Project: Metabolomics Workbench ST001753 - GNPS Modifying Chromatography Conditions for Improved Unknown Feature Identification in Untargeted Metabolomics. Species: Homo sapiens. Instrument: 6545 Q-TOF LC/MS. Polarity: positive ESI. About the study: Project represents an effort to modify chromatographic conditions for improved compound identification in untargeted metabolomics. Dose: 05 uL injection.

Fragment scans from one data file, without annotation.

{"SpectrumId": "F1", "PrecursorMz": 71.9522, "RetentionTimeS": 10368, "peakList": [[42.0345, 17], [44.0496, 13], [55.0167, 18], [55.0552, 6], [55.9346, 3], [56.0501, 44], [56.5964, 3], [71.9526, 100]]}

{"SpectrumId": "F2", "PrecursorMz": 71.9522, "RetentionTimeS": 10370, "peakList": [[42.0325, 19], [42.1005, 1], [44.0498, 18], [55.9345, 35], [55.9555, 22], [56.0486, 10], [57.0589, 40], [71.9516, 100]]}

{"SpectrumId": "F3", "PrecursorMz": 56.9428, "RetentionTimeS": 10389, "peakList": [[55.9347, 100], [56.9420, 27], [56.9650, 15]]}

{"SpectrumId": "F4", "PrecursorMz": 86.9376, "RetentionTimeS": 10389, "peakList": [[53.9402, 100], [56.9421, 85], [57.0579, 60], [57.0847, 2], [58.0657, 33], [69.9354, 81], [70.0094, 2], [70.0618, 5], [70.9423, 78]]}

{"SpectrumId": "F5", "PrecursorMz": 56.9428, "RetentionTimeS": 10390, "peakList": [[55.9349, 100], [56.9420, 29], [56.9655, 11], [57.0474, 1]]}

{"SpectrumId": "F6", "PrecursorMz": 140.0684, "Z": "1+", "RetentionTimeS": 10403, "peakList": [[51.9399, 10], [54.9472, 100], [57.9358, 2], [68.9437, 9], [70.9410, 10], [81.0554, 17], [82.9380, 8], [83.9290, 16], [95.9722, 16], [96.0785, 41], [98.9731, 3], [121.9371, 3], [121.9531, 13]]}

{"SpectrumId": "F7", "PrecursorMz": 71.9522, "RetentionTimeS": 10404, "peakList": [[42.0348, 30], [55.0527, 29], [55.9345, 64], [55.9570, 9], [56.0488, 5], [57.0577, 44], [71.9518, 100]]}

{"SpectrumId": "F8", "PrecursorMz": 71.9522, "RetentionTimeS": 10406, "peakList": [[40.1999, 8], [42.0344, 6], [44.0494, 5], [55.0390, 14], [55.9348, 77], [55.9560, 20], [56.0144, 2], [56.0490, 27], [57.0569, 26], [57.1656, 6], [70.0658, 5], [71.9517, 100]]}

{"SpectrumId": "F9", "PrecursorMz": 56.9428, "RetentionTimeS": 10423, "peakList": [[42.0358, 10], [56.9421, 100]]}

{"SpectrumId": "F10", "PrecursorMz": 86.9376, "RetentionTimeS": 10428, "peakList": [[42.9664, 19], [44.0484, 9], [53.9391, 18], [55.9339, 21], [56.9343, 7], [58.9375, 16], [69.0694, 18], [69.9345, 100], [69.9757, 4], [70.9416, 60]]}

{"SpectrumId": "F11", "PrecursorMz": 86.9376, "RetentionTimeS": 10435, "peakList": [[40.9707, 6], [45.0341, 21], [69.9343, 71], [70.9426, 100]]}

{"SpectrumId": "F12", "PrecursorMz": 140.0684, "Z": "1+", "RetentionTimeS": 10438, "peakList": [[51.9402, 8], [53.0008, 19], [53.9395, 35], [54.9472, 100], [57.9352, 8], [63.9529, 5], [67.9361, 5], [77.0338, 6], [81.0433, 13], [81.9411, 6], [83.9301, 28], [94.9415, 9], [95.9725, 33], [96.0796, 23], [98.9358, 48], [120.9532, 8], [121.9524, 6], [140.0651, 18]]}
